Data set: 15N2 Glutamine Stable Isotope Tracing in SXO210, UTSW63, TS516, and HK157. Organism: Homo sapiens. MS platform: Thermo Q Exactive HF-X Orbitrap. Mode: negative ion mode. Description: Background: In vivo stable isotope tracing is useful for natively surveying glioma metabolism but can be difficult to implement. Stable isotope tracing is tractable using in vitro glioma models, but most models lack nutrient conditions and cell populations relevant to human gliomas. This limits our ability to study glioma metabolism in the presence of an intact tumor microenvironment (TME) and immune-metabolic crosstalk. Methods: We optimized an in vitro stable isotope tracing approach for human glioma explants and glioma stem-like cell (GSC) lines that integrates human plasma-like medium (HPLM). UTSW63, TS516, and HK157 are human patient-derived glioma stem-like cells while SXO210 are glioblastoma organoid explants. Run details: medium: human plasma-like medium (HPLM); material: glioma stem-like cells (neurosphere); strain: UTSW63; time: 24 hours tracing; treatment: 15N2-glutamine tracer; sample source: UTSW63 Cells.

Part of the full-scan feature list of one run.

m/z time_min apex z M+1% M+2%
456.857 8.50 4.6e4 - - -
198.002 8.50 3.7e4 - - -
132.946 8.50 3.6e4 - - -
303.003 8.50 3.2e4 - - -
116.972 8.52 2.1e5 - - -
118.969 8.52 6.0e4 - - -
143.991 8.52 4.4e4 - - -
157.999 8.52 3.7e4 - - -
292.946 8.52 3.4e4 - - -
172.915 8.52 3.3e4 - - -
368.919 8.52 3.2e4 - - -
154.947 8.53 5.7e5 - - -
313.052 8.53 1.3e5 - - -
356.898 8.53 7.2e4 - - -
344.005 8.53 6.4e4 - - -
173.045 8.53 6.2e4 - - -
160.949 8.53 5.8e4 - - -
132.982 8.53 3.6e4 - - -
94.925 8.53 3.4e4 - - -
184.938 8.53 3.3e4 - - -
96.960 8.53 3.2e4 - - -
263.012 8.53 3.0e4 - - -
99.006 8.55 4.3e5 - - -
210.931 8.55 3.2e5 - - -
292.891 8.55 6.4e4 - - -
237.049 8.55 4.3e4 - - -
360.932 8.55 4.2e4 - - -
260.918 8.55 3.9e4 - - -
234.921 8.55 3.8e4 - - -
310.999 8.55 3.6e4 - - -
173.000 8.55 3.4e4 - - -
241.039 8.55 3.4e4 - - -
121.039 8.55 3.2e4 - - -
156.944 8.55 3.1e4 - - -
232.924 8.57 3.0e5 - - -
286.912 8.57 1.1e5 - - -
176.010 8.57 9.9e4 - - -
182.020 8.57 7.8e4 - - -
165.014 8.57 6.5e4 - - -
313.931 8.57 6.1e4 - - -
96.977 8.57 5.7e4 - - -
231.062 8.57 5.2e4 - - -
210.038 8.57 4.6e4 - - -
233.924 8.57 4.5e4 - - -
332.974 8.57 3.9e4 - - -
176.983 8.57 3.8e4 - - -
326.187 8.57 3.2e4 - - -
145.050 8.59 1.6e5 - - -
165.058 8.59 8.8e4 - - -
403.911 8.59 5.9e4 - - -
321.962 8.59 5.8e4 - - -
110.007 8.59 4.6e4 - - -
213.944 8.59 4.1e4 - - -
209.030 8.59 3.9e4 - - -
73.041 8.59 3.8e4 - - -
93.034 8.59 3.4e4 - - -
529.987 8.59 3.0e4 - - -
341.973 8.61 1.9e5 - - -
326.000 8.61 1.5e5 - - -
300.049 8.61 1.3e5 - - -
144.066 8.61 1.2e5 - - -
99.045 8.61 1.0e5 - - -
161.993 8.61 8.7e4 - - -
164.979 8.61 7.8e4 - - -
217.083 8.61 6.9e4 - - -
492.031 8.61 4.1e4 - - -
362.951 8.61 3.6e4 - - -
160.010 8.61 3.6e4 - - -
243.062 8.61 3.5e4 - - -
116.071 8.61 3.5e4 - - -
339.200 8.61 3.5e4 - - -
78.972 8.61 3.5e4 - - -
399.940 8.61 3.2e4 - - -
343.945 8.61 3.0e4 - - -
164.010 8.63 5.6e5 - - -
303.012 8.63 3.0e5 - - -
261.072 8.63 2.6e5 - - -
295.966 8.63 1.8e5 - - -
304.018 8.63 1.4e5 - - -
191.056 8.63 1.2e5 - - -
318.986 8.63 1.2e5 - - -
281.031 8.63 1.1e5 - - -
122.033 8.63 1.1e5 - - -
357.948 8.63 1.0e5 - - -
275.125 8.63 8.7e4 - - -
243.996 8.63 8.3e4 - - -
320.075 8.63 7.0e4 - - -
259.970 8.63 5.8e4 - - -
265.019 8.63 5.7e4 - - -
167.023 8.63 4.6e4 - - -
400.990 8.63 4.2e4 - - -
470.049 8.63 4.1e4 - - -
188.060 8.63 4.1e4 - - -
199.134 8.63 3.7e4 - - -
78.946 8.63 3.6e4 - - -
497.044 8.63 3.5e4 - - -
89.043 8.63 3.3e4 - - -
222.015 8.65 5.8e5 - - -
217.989 8.65 2.8e5 - - -
88.004 8.65 2.6e5 - - -
237.988 8.65 1.7e5 - - -
165.059 8.65 8.9e4 - - -
319.991 8.65 7.2e4 - - -
423.977 8.65 6.9e4 - - -
439.950 8.65 5.0e4 - - -
199.967 8.65 4.6e4 - - -
237.055 8.65 4.6e4 - - -
237.124 8.65 4.4e4 - - -
224.989 8.65 3.9e4 - - -
289.964 8.65 3.8e4 - - -
385.015 8.65 3.8e4 - - -
135.030 8.65 3.0e4 - - -
197.970 8.67 1.3e5 - - -
341.999 8.67 1.2e5 - - -
253.050 8.67 1.1e5 - - -
148.999 8.67 1.0e5 - - -
288.909 8.67 5.2e4 - - -
223.028 8.67 4.9e4 - - -
101.042 8.67 4.2e4 - - -
173.056 8.67 4.0e4 - - -
177.040 8.67 3.7e4 - - -
301.955 8.67 3.1e4 - - -
163.061 8.69 1.2e5 - - -
328.984 8.69 4.4e4 - - -
317.929 8.69 4.0e4 - - -
309.170 8.69 4.0e4 - - -
300.005 8.69 3.6e4 - - -
408.003 8.69 3.5e4 - - -
252.016 8.69 3.0e4 - - -
361.007 8.71 4.4e5 1 11 -
128.010 8.71 2.0e5 - - -
360.010 8.71 1.0e5 - - -
205.052 8.71 9.0e4 - - -
176.056 8.71 4.2e4 - - -
114.009 8.71 3.3e4 - - -
367.105 8.73 3.0e5 1 22 -
282.033 8.73 2.3e5 - - -
183.016 8.73 1.3e5 - - -
122.022 8.73 9.1e4 - - -
366.108 8.73 8.3e4 - - -
199.170 8.73 7.1e4 - - -
478.042 8.73 6.2e4 - - -
359.119 8.73 6.1e4 - - -
297.153 8.73 4.8e4 - - -
438.984 8.73 3.9e4 - - -
365.032 8.73 3.8e4 - - -
185.013 8.73 3.2e4 - - -
87.009 8.75 3.7e5 - - -
315.144 8.75 1.8e5 - - -
261.059 8.75 1.8e5 - - -
125.024 8.75 1.5e5 - - -
221.012 8.75 1.5e5 - - -
134.047 8.75 1.3e5 - - -
132.923 8.75 9.0e4 - - -
284.029 8.75 5.2e4 - - -
418.901 8.75 5.1e4 - - -
159.030 8.75 5.0e4 - - -
139.015 8.75 3.3e4 - - -
171.006 8.77 1.7e5 - - -
271.051 8.77 1.2e5 - - -
517.086 8.77 7.2e4 - - -
437.037 8.77 6.7e4 - - -
117.055 8.77 5.9e4 - - -
397.044 8.77 4.6e4 - - -
145.999 8.77 4.3e4 - - -
355.034 8.77 4.0e4 - - -
500.024 8.77 3.8e4 - - -
300.891 8.77 3.7e4 - - -
114.056 8.77 3.0e4 - - -
395.026 8.79 1.1e5 - - -
337.023 8.79 1.1e5 - - -
411.000 8.79 9.3e4 - - -
141.013 8.79 4.6e4 - - -
78.761 8.79 4.6e4 - - -
156.994 8.79 4.3e4 - - -
392.989 8.79 4.2e4 - - -
631.089 8.79 3.8e4 - - -
363.004 8.79 3.7e4 - - -
199.030 8.79 3.3e4 - - -
196.022 8.81 3.3e5 - - -
211.996 8.81 1.3e5 - - -
224.853 8.81 1.1e5 - - -
220.000 8.81 9.5e4 - - -
139.975 8.81 5.1e4 - - -
309.973 8.81 5.0e4 - - -
115.015 8.81 4.9e4 - - -
321.028 8.81 3.9e4 - - -
114.019 8.83 4.1e5 - - -
112.040 8.83 2.2e5 - - -
115.003 8.83 2.1e5 - - -
293.999 8.83 1.8e5 - - -
278.025 8.83 1.7e5 - - -
174.052 8.83 1.7e5 - - -
175.037 8.83 1.5e5 - - -
174.047 8.83 1.2e5 - - -
224.851 8.83 1.1e5 - - -
315.053 8.83 9.6e4 - - -
256.044 8.83 5.5e4 - - -
331.955 8.83 5.2e4 - - -
315.058 8.83 4.1e4 - - -
